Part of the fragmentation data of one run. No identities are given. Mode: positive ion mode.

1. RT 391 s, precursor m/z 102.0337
Abundant, 25-100%: 97.030	88.025	84.957
Less abundant, 5-25%: 79.030

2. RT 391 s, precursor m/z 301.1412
Abundant, 25-100%: 301.145
Less abundant, 5-25%: 285.279	277.150	275.150	265.147	262.138	245.092	237.876	229.076	206.012	202.907	194.989	180.920	167.075	151.039	137.014	135.046	128.991

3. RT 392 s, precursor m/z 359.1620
Abundant, 25-100%: 359.160	301.146
Less abundant, 5-25%: 332.219	330.995	311.928	311.055	302.137	298.945	251.240	233.026	194.013	190.027	171.073	165.166	163.079	109.101	90.975	80.945

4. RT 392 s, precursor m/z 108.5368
Abundant, 25-100%: 98.022	96.009	87.000	75.099

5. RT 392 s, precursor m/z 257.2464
Abundant, 25-100%: 257.250	241.014	237.083	226.185	221.110	217.114	194.978	163.037	155.005	128.017
Less abundant, 5-25%: 252.006	251.975

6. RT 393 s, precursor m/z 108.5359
Abundant, 25-100%: 98.513	79.865
Less abundant, 5-25%: 106.666	101.037

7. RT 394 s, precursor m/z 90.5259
Abundant, 25-100%: 88.181	88.023	79.016

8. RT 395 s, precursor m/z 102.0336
Abundant, 25-100%: 100.036	97.027	88.024	84.957	79.018

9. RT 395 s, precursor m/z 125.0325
Abundant, 25-100%: 83.012

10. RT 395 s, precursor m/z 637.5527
Abundant, 25-100%: 580.922	454.138	435.299	423.219	262.966	254.248	215.174
Less abundant, 5-25%: 560.370	523.141	507.070	425.746	411.995	380.171	358.135	334.146	309.283	256.256	229.049

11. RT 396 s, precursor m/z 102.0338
Abundant, 25-100%: 88.022	79.029
Less abundant, 5-25%: 97.027	89.960	79.016

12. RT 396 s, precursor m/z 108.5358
Abundant, 25-100%: 98.513	97.513	87.002	77.998
Less abundant, 5-25%: 99.250	89.504

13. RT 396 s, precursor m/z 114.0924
Abundant, 25-100%: 114.093
Less abundant, 5-25%: 90.945

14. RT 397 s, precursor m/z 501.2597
Abundant, 25-100%: 501.261	354.147
Less abundant, 5-25%: 499.484	499.240	483.246	422.156	414.140	412.996	403.154	390.230	385.130	367.122	344.184	327.209	305.241	255.242	212.146	90.977

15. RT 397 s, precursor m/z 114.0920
Abundant, 25-100%: 114.092
Less abundant, 5-25%: 97.741

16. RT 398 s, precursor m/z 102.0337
Abundant, 25-100%: 97.026	91.027	88.025

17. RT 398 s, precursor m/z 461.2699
Abundant, 25-100%: 420.080	419.078	378.886	372.152	336.866	335.179	333.122	275.115	263.157	256.931	235.097	193.090	175.030	162.100	161.096	135.045	108.046	80.947

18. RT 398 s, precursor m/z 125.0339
Abundant, 25-100%: 111.995	83.030
Less abundant, 5-25%: 81.040

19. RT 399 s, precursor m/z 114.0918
Abundant, 25-100%: 114.092

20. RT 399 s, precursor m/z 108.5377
Abundant, 25-100%: 98.016	96.007	87.003	86.003

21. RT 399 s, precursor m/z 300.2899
Abundant, 25-100%: 240.055	237.220	221.122	209.942	199.105	195.028	194.130	170.153	155.144	137.134	132.107	129.144	129.088	128.145	113.130	107.087	93.065	81.072

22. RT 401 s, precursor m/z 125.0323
Abundant, 25-100%: 107.997	106.993	106.946	99.970	84.961

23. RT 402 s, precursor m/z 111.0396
Abundant, 25-100%: 88.025	88.004

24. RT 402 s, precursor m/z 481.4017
Abundant, 25-100%: 481.402	240.122	222.106	194.121
Less abundant, 5-25%: 410.193	381.871	380.761	380.183	370.276	369.304	369.279	369.251	283.099	241.147	220.939	195.120	171.065	161.098

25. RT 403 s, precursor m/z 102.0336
Abundant, 25-100%: 97.031	91.025	88.022	84.957	79.023
Less abundant, 5-25%: 88.973	84.972

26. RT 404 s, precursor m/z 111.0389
Abundant, 25-100%: 109.529	108.539	108.518	107.516	99.534	99.015	98.514	97.029	96.010	91.526	90.530
Less abundant, 5-25%: 99.514

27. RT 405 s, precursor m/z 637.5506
Abundant, 25-100%: 637.548	254.248
Less abundant, 5-25%: 635.029	603.524	572.082	570.305	454.032	434.909	399.036	389.104	388.006	371.159	370.153	365.144	325.094	311.156	257.023	148.930

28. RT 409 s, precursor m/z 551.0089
Abundant, 25-100%: 549.384	534.529	531.505	528.495	527.981	526.989	460.857	448.210	432.731	392.696	302.023	283.899	278.897	236.049	204.991	177.016	175.983	175.091

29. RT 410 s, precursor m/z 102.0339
Abundant, 25-100%: 97.027	91.034	88.024	79.020

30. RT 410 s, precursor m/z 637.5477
Abundant, 25-100%: 532.012	464.127	413.250	384.038	328.101	321.077	310.280	256.253	255.251	254.248
Less abundant, 5-25%: 637.545	554.151	405.195	381.914	337.096	293.165	267.092	161.083

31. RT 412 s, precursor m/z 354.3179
Abundant, 25-100%: 334.156	331.889	331.297	330.294	253.286	236.929	225.211	213.872	210.109	176.974	162.208	162.003	154.128	143.091	131.088	127.023	115.964	109.096

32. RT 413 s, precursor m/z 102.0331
Abundant, 25-100%: 88.022
Less abundant, 5-25%: 97.027	79.022

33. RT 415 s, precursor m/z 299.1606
Abundant, 25-100%: 299.159	275.260	183.066	156.049
Less abundant, 5-25%: 297.241	258.274	258.249	257.155	255.210	205.014	196.987	185.868	175.033	155.102
Low abundance, 0-5%: 220.974	183.138

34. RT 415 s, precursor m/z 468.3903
Abundant, 25-100%: 466.331	465.846	451.361	448.748	429.203	377.100	372.965	354.240	305.884	297.236	284.180	279.096	225.074	194.948	176.976	161.101	161.058	118.059

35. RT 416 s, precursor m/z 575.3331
Abundant, 25-100%: 299.162
Less abundant, 5-25%: 566.003	317.169	301.170	300.201	300.163	298.240	297.244	297.206	175.037
Low abundance, 0-5%: 575.326	334.149	298.746	245.130	240.971	178.965	176.043	119.952

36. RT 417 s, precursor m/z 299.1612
Abundant, 25-100%: 299.161	297.236	258.290
Less abundant, 5-25%: 295.870	283.263	267.089	262.953	262.071	240.921	238.152	236.049	200.950	198.080	198.058	183.036	175.046	161.884	131.947

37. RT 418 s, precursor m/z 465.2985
Abundant, 25-100%: 448.295	447.288	161.098	135.044
Less abundant, 5-25%: 429.281	425.241	321.224	283.177	249.087	247.157	230.964	223.134	206.080	205.122	162.099	160.853	136.043	95.080

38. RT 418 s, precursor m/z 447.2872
Abundant, 25-100%: 447.293	311.237	163.075	161.097	136.045	135.044
Less abundant, 5-25%: 403.189	391.774	333.147	286.027	254.851	249.124	247.148	214.990	162.099	159.128	135.070	117.879

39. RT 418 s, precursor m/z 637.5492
Abundant, 25-100%: 637.553	634.914	309.276	255.258	254.248
Less abundant, 5-25%: 632.692	573.043	522.245	496.272	495.161	428.186	373.311	333.009	323.290	321.063	289.142	163.070	117.056

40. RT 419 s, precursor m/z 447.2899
Abundant, 25-100%: 447.290	161.096	135.045
Less abundant, 5-25%: 421.156	339.235	269.188	267.099	249.091	215.109	205.120	163.070	162.101	147.118	145.112	137.135	136.049	123.046
Low abundance, 0-5%: 159.051

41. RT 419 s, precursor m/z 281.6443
Abundant, 25-100%: 270.136	261.132	260.117	216.076
Less abundant, 5-25%: 279.070	273.127	270.221	256.979	252.118	251.101	247.116	218.993	212.940	191.213	185.026	161.096	159.038	135.002

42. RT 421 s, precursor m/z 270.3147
Abundant, 25-100%: 261.132	260.119	257.020	251.107	234.025	231.206	199.072	109.065	97.853
Less abundant, 5-25%: 184.130	104.052
Low abundance, 0-5%: 221.208

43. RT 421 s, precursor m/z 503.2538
Abundant, 25-100%: 503.257
Less abundant, 5-25%: 501.378	472.153	452.187	424.321	407.231	407.203	407.006	402.132	401.056	388.743	388.147	385.816	350.963	335.852	325.047	283.119	270.315

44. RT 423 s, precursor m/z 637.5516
Abundant, 25-100%: 637.545	255.258	254.248
Less abundant, 5-25%: 577.191	541.875	504.195	436.120	373.295	360.826	342.744	340.726	314.377	309.275	308.228	263.060	256.249	230.037	220.983

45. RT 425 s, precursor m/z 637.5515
Abundant, 25-100%: 637.556	254.247	125.003
Less abundant, 5-25%: 612.873	572.886	527.780	513.924	469.724	381.153	373.306	373.176	333.142	317.047	310.277	309.283	256.256	235.051	161.045

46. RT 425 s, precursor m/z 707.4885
Abundant, 25-100%: 707.487	704.883	703.527	650.102	640.019	627.064	584.916	574.977	497.659	469.836	448.104	397.878	339.795	329.839	313.697	312.919	303.064	300.998

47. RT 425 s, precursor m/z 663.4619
Abundant, 25-100%: 663.462
Less abundant, 5-25%: 661.060	641.891	625.502	622.686	605.039	555.430	511.768	506.188	465.456	410.189	403.105	353.276	333.148	275.871	260.079	215.997	184.078

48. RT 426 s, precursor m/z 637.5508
Abundant, 25-100%: 637.548	254.248
Less abundant, 5-25%: 635.361	589.719	578.185	528.315	411.023	402.216	387.924	384.303	384.023	329.193	321.912	293.124	290.828	280.926	255.252	255.061

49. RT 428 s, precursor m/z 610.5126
Abundant, 25-100%: 607.383	585.300	562.032	559.156	557.156	526.023	415.261	409.931	375.792	352.096	349.115	282.274	274.157	257.135	241.095	240.090	226.212	140.068

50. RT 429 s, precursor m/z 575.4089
Abundant, 25-100%: 575.412
Less abundant, 5-25%: 573.395	569.370	523.827	509.072	492.687	433.062	424.037	409.898	378.827	350.196	333.140	311.195	291.801	289.077	267.115	140.070	134.089

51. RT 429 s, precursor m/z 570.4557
Abundant, 25-100%: 570.458	428.202	372.220	371.223	356.965	341.232	263.118	133.086	89.059
Less abundant, 5-25%: 547.484	540.007	535.043	529.091	528.008	487.099	399.123	277.156	125.027

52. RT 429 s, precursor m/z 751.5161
Abundant, 25-100%: 751.514
Less abundant, 5-25%: 749.587	749.430	749.239	707.481	704.697	646.275	604.622	561.292	532.732	469.913	332.828	318.816	302.963	283.286	232.004
Low abundance, 0-5%: 749.484	211.269

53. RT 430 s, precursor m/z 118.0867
Abundant, 25-100%: 118.088	96.005
Less abundant, 5-25%: 111.030	100.995	100.028

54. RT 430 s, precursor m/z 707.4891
Abundant, 25-100%: 707.492
Less abundant, 5-25%: 705.553	705.447	685.083	675.191	664.392	602.835	546.062	489.040	471.699	427.051	415.277	350.881	283.176	244.940	217.094	161.058	125.030

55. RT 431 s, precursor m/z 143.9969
Abundant, 25-100%: 135.969	122.016	121.967	84.957

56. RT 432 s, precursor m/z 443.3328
Abundant, 25-100%: 443.336
Less abundant, 5-25%: 441.296	401.056	395.075	303.188	285.056	282.043	252.053	248.804	239.147	235.036	230.067	199.103	189.124	187.076	174.089	159.078	150.960

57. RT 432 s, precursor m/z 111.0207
Abundant, 25-100%: 100.014	99.012	98.020	97.011	87.004	74.956

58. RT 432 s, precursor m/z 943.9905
Abundant, 25-100%: 943.995	942.027	940.612	882.602	844.278	784.816	591.231	574.820	496.981	484.886	403.149	346.164	216.927
Less abundant, 5-25%: 861.853	769.261	614.745	590.477	301.204

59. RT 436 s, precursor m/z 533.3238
Abundant, 25-100%: 533.323	531.386	333.145
Less abundant, 5-25%: 351.152	334.151	224.170	223.167	137.131
Low abundance, 0-5%: 488.407	449.052	442.491	311.160	294.972	222.004	195.139	194.984	178.062	90.873

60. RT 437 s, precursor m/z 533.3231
Abundant, 25-100%: 533.323	531.393	333.145	223.166
Less abundant, 5-25%: 531.664	479.120	471.652	446.431	400.320	352.162	334.146	224.174	189.045	183.171	137.131	127.029	95.086	92.885

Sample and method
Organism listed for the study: Homo sapiens
MS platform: maXis
Preparation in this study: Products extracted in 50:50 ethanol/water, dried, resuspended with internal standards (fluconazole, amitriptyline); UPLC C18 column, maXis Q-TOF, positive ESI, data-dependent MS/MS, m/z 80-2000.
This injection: material: personal beauty product; method: UPLC-Q-TOF maXis positive mode
Project: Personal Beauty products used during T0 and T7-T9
